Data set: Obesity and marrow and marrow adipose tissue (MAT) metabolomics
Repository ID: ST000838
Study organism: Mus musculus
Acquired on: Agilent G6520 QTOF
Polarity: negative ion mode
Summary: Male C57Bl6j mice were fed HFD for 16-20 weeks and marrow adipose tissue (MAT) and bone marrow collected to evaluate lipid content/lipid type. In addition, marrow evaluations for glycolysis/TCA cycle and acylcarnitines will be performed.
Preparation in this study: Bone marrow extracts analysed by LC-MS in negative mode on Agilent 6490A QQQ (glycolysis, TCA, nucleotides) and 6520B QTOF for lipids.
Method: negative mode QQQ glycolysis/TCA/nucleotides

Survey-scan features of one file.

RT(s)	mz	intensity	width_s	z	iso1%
1049	291.086	4.1e3	9	1	15
1049	686.103	4.0e3	10	1	31
1050	664.121	1.1e5	10	1	24
1050	558.066	4.5e3	8	1	22
1051	784.154	7.5e5	11	1	33
1051	391.573	3.2e4	10	2	34
1051	680.114	2.6e4	9	1	27
1051	792.139	5.8e3	14	1	35
1051	822.109	4.5e3	13	1	32
1051	528.056	4.3e3	10	1	30
1051	255.090	3.4e3	10	1	23
1052	806.136	3.4e4	13	1	34
1055	388.968	2.1e4	6	1	21
1055	310.991	9.1e3	8	1	14
1055	387.972	5.3e3	6	-	-
1055	466.947	2.7e3	6	1	27
1055	309.995	2.6e3	9	-	-
1056	103.004	1.3e4	8	1	5
1056	208.936	5.8e3	22	-	-
1056	696.111	4.0e3	8	1	30
1056	59.014	2.6e3	9	-	-
1057	207.016	5.9e4	8	1	8
1057	232.926	9.0e3	21	-	-
1058	210.933	3.0e3	20	-	-
1059	286.914	4.6e3	21	-	-
1060	462.947	7.4e3	9	1	22
1060	223.047	2.9e3	23	-	-
1061	384.970	1.8e4	13	1	17
1061	138.981	1.2e4	11	-	-
1061	286.971	7.9e3	7	-	-
1061	481.012	5.0e3	7	-	-
1062	229.013	1.9e5	10	1	6
1062	459.033	9.6e4	7	1	11
1062	96.970	3.2e4	11	-	-
1062	306.991	2.1e4	8	1	13
1062	270.969	1.8e4	9	1	12
1062	482.979	8.4e3	7	1	19
1062	444.937	3.9e3	9	1	26
1063	429.022	6.4e3	8	1	10
1063	192.991	3.2e3	15	-	-
1064	682.131	3.6e3	12	1	30
1065	401.028	8.1e4	7	1	10
1065	423.009	5.9e3	6	-	-
1065	78.960	3.9e3	13	-	-
1066	424.973	1.1e4	8	1	14
1066	119.000	4.3e3	6	-	-
1066	371.016	4.0e3	8	-	-
1066	334.950	2.9e3	9	-	-
1067	171.007	2.4e5	10	1	4
1067	365.006	6.1e3	8	-	-
1067	249.982	3.7e3	10	-	-
1067	327.966	3.3e3	6	-	-
1067	404.946	3.1e3	11	-	-
1068	343.022	8.0e4	7	1	7
1068	326.968	2.4e4	7	-	-
1068	212.964	1.7e4	10	1	8
1068	366.968	1.2e4	4	1	13
1068	402.992	1.1e4	6	-	-
1069	489.044	1.2e4	10	1	14
1069	328.959	3.6e3	4	-	-
1069	290.951	2.8e3	11	-	-
1070	431.038	4.8e4	7	1	12
1070	455.099	6.5e3	22	1	22
1070	453.021	4.5e3	7	-	-
1070	491.008	3.8e3	10	1	20
1071	268.975	1.1e4	8	1	7
1071	454.984	7.5e3	7	1	19
1071	437.060	3.0e3	7	-	-
1072	541.036	3.2e3	11	1	22
1073	461.048	1.6e4	8	1	15
1073	300.980	5.4e3	12	1	13
1073	316.982	4.8e3	17	1	10
1073	525.073	3.9e3	8	-	-
1073	282.970	2.9e3	11	1	16
1074	259.024	2.2e5	14	1	7
1074	519.054	4.0e4	10	1	18
1074	337.001	1.7e4	12	1	13
1074	265.044	1.0e4	12	-	-
1074	363.008	4.7e3	10	-	-
1074	344.989	4.4e3	9	-	-
1074	543.000	4.4e3	10	1	24
1074	378.973	3.1e3	13	1	16
1075	356.992	6.7e4	10	1	8
1075	414.980	3.8e3	16	1	25
1076	549.065	6.8e4	9	1	16
1076	174.940	7.1e3	11	-	-
1076	573.011	6.1e3	8	1	19
1076	416.960	5.2e3	9	1	13
1076	571.047	5.0e3	11	1	22
1076	374.999	4.7e3	10	1	17
1076	330.990	4.0e3	10	1	17
1076	408.983	3.8e3	10	-	-
1076	555.084	3.5e3	8	-	-
1077	289.035	2.8e5	10	1	8
1077	387.002	7.4e4	8	1	9
1077	579.076	4.4e4	8	1	17
1077	367.012	2.3e4	9	1	12
1077	446.971	6.2e3	7	1	16
1077	603.021	2.9e3	6	-	-
1077	452.979	2.9e3	7	1	22
